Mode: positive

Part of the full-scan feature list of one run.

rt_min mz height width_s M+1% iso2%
0.27 182.973 3.0e1 15 - -
0.37 281.071 2.1e1 11 - -
0.39 128.959 2.2e1 12 - -
0.41 147.962 2.8e1 20 - -
0.44 182.977 2.7e1 12 - -
0.53 143.000 4.1e1 24 - -
0.54 184.998 1.1e2 20 - -
0.60 297.100 2.9e1 13 - -
0.60 100.514 2.6e1 16 - -
0.61 114.969 2.5e1 6 - -
0.63 141.969 6.6e1 13 - -
0.66 281.075 2.2e1 10 - -
0.73 146.174 2.8e2 5 - -
0.73 112.120 2.6e1 5 - -
0.75 198.951 5.1e2 4 20 -
0.75 182.974 3.0e2 4 - -
0.75 214.931 2.9e2 4 - -
0.75 125.994 2.2e2 4 - -
0.75 442.905 2.0e2 4 - -
0.75 224.004 2.0e2 4 - -
0.75 111.019 2.0e2 5 - -
0.75 458.883 1.9e2 4 - -
0.75 112.014 1.8e2 4 - -
0.75 572.872 1.3e2 4 - -
0.75 183.975 1.1e2 5 - -
0.75 200.985 9.9e1 4 - -
0.75 426.923 9.8e1 4 - -
0.75 128.029 9.3e1 5 - -
0.75 344.898 8.5e1 4 - -
0.75 414.905 8.4e1 4 - -
0.75 558.892 8.3e1 4 - -
0.75 151.047 7.4e1 4 - -
0.75 413.898 6.9e1 4 - -
0.75 225.007 6.8e1 4 - -
0.75 114.996 6.2e1 4 - -
0.77 131.138 2.4e2 7 - -
0.77 114.110 1.5e2 4 - -
0.77 140.972 5.7e1 4 - -
0.82 290.865 2.3e3 4 - -
0.82 122.932 6.4e2 4 - -
0.87 174.907 1.3e2 3 - -
0.88 147.084 7.2e2 10 - -
0.88 102.062 3.8e1 4 - -
0.90 104.112 2.9e2 6 - -
0.94 297.101 2.8e1 11 - -
0.95 234.031 1.3e3 4 - -
0.95 392.148 1.2e3 3 - -
0.95 311.143 1.1e3 3 - -
0.95 393.143 8.7e2 3 - -
0.95 342.153 7.3e2 4 - -
0.95 447.070 5.0e1 7 - -
0.95 449.063 3.2e1 7 - -
0.97 576.170 5.8e2 5 - -
0.97 197.080 2.8e2 4 - -
0.97 343.145 2.8e2 5 - -
0.97 328.139 9.1e1 4 - -
0.97 263.104 8.4e1 5 - -
0.97 301.125 3.1e1 7 - -
0.99 381.101 1.0e3 7 19 -
0.99 196.072 9.8e2 6 - -
0.99 244.108 3.6e2 6 - -
0.99 116.078 1.9e2 6 - -
0.99 836.149 1.8e2 4 - -
0.99 212.072 1.5e2 4 - -
0.99 1031.212 9.0e1 3 - -
0.99 490.207 8.6e1 3 - -
0.99 127.049 7.9e1 7 - -
0.99 584.162 6.8e1 4 - -
0.99 145.061 4.1e1 4 - -
0.99 448.195 3.1e1 4 - -
0.99 115.047 2.3e1 5 - -
1.00 263.033 2.3e2 9 - -
1.00 476.042 1.5e2 4 - -
1.00 250.032 9.4e1 5 - -
1.00 265.035 2.3e1 10 - -
1.04 497.052 5.0e1 9 - -
1.11 277.049 5.7e1 14 - -
1.14 231.987 4.9e1 10 - -
1.14 236.968 3.2e1 6 - -
1.14 718.062 2.1e1 11 - -
1.16 324.990 2.7e1 9 - -
1.16 399.016 2.5e1 9 - -
1.17 231.990 5.8e1 11 - -
1.17 494.005 4.4e1 15 - -
1.17 281.070 2.6e1 12 - -
1.26 115.973 2.5e1 14 - -
1.29 186.984 5.0e1 12 - -
1.29 139.998 3.6e1 28 - -
1.31 212.072 1.9e2 4 - -
1.33 118.094 1.2e2 5 - -
1.36 184.999 6.8e1 28 - -
1.36 143.000 2.4e1 20 - -
1.38 277.048 5.2e1 12 - -
1.39 196.069 5.3e1 5 - -
1.41 143.005 2.3e1 8 - -
1.43 169.047 4.4e1 6 - -
1.48 157.984 1.5e2 5 - -
1.48 150.068 8.2e1 8 - -
1.48 199.018 2.5e1 6 - -
1.50 309.115 5.2e2 5 - -
1.50 310.109 2.9e2 5 - -
1.50 179.060 2.0e2 5 - -
1.50 664.153 1.5e2 4 - -
1.50 162.034 5.0e1 4 - -
1.50 172.988 3.1e1 6 - -
1.51 482.139 9.6e1 4 - -
1.51 454.176 3.3e1 10 - -
1.51 340.108 2.5e1 10 - -
1.53 745.185 1.1e2 5 - -
1.55 686.045 4.8e1 4 - -
1.55 436.167 4.2e1 12 - -
1.56 494.004 4.0e2 6 23 59
1.56 196.059 3.8e2 5 - -
1.56 358.120 3.6e2 4 - -
1.56 411.037 1.2e2 6 - -
1.56 146.073 6.8e1 6 - -
1.56 498.002 6.2e1 6 - -
1.56 492.007 6.1e1 7 - -
1.56 198.054 5.7e1 8 - -
1.56 178.048 5.6e1 7 - -
1.56 414.048 5.0e1 6 - -
1.56 396.080 4.8e1 8 - -
1.56 948.106 3.9e1 5 - -
1.56 476.037 3.6e1 5 - -
1.56 929.075 3.4e1 6 - -
1.62 100.515 2.6e1 18 - -
1.65 231.990 1.3e2 8 - -
1.65 139.995 2.3e1 6 - -
1.65 114.970 2.2e1 7 - -
1.67 130.057 3.1e2 8 10 -
1.67 315.034 1.0e2 6 - -
1.68 301.998 1.3e2 5 - -
1.68 233.985 6.3e1 9 - -
1.68 344.998 2.2e1 7 - -
1.70 228.982 5.5e1 7 - -
1.72 213.978 1.6e2 8 11 56
1.72 255.007 1.5e2 8 - -
1.72 256.993 1.2e2 5 - -
1.72 211.975 2.3e1 5 - -
1.77 141.006 7.5e1 19 - -
1.79 143.969 2.1e2 44 - -
1.79 145.964 9.7e1 19 - -
1.79 143.001 3.0e1 21 - -
1.80 184.998 7.8e1 90 - -
1.80 101.973 7.1e1 18 - -
1.80 141.969 5.4e1 20 - -
1.82 154.975 2.3e1 8 - -
1.84 139.995 2.4e1 4 - -
1.85 332.154 4.3e2 4 - -
1.89 470.137 4.5e2 3 - -
1.89 145.059 1.2e2 6 - -
1.89 466.141 1.0e2 4 - -
1.89 313.045 9.0e1 5 - -
1.90 307.097 3.4e2 5 31 -
1.90 311.047 1.8e2 8 - -
1.90 613.194 1.3e2 5 - -
1.97 613.209 3.2e1 7 - -
1.99 140.000 3.3e1 8 - -
1.99 154.978 2.5e1 31 - -
2.01 121.072 1.5e2 3 - -
2.01 343.111 2.2e1 5 - -
2.02 510.017 8.3e1 5 - -
2.02 160.089 3.7e1 5 - -
2.02 192.065 3.6e1 4 - -
2.02 266.003 2.8e1 5 - -
2.07 132.110 2.4e2 5 - -
2.09 140.963 2.4e1 20 - -
2.09 496.152 2.1e1 8 - -
2.13 101.973 5.6e1 24 9 -
2.14 117.967 4.4e1 12 - -
2.16 114.973 2.7e1 23 - -
2.18 141.002 4.9e1 13 - -
2.23 124.049 1.0e2 3 - -
2.23 355.080 7.1e1 5 - -
2.26 139.997 3.5e1 52 - -
2.28 138.989 3.1e1 23 - -
2.33 538.160 2.1e2 3 - -
2.35 158.973 6.1e1 47 - -
2.36 186.978 6.0e1 13 - -
2.36 113.969 2.5e1 12 - -
2.41 113.973 2.5e1 33 - -
2.43 141.004 4.6e1 31 - -
2.43 138.989 3.5e1 4 - -
2.45 186.969 4.0e1 4 - -
2.48 358.028 3.0e1 3 - -
2.50 101.017 2.1e1 26 - -
2.52 133.985 2.6e1 21 - -
2.55 101.972 4.8e1 43 - -
2.57 140.963 3.0e1 14 - -
2.58 120.088 3.3e2 4 - -
2.62 394.150 8.0e1 4 - -
2.64 125.975 2.1e1 39 - -
2.69 127.046 6.7e1 4 - -
2.74 140.961 3.1e1 8 - -
2.75 101.514 2.2e1 37 - -
2.86 145.963 7.4e1 22 - -
2.92 140.961 3.3e1 11 - -
2.92 114.973 2.3e1 6 - -
2.94 114.063 3.9e1 4 - -
2.98 141.967 3.4e1 18 - -
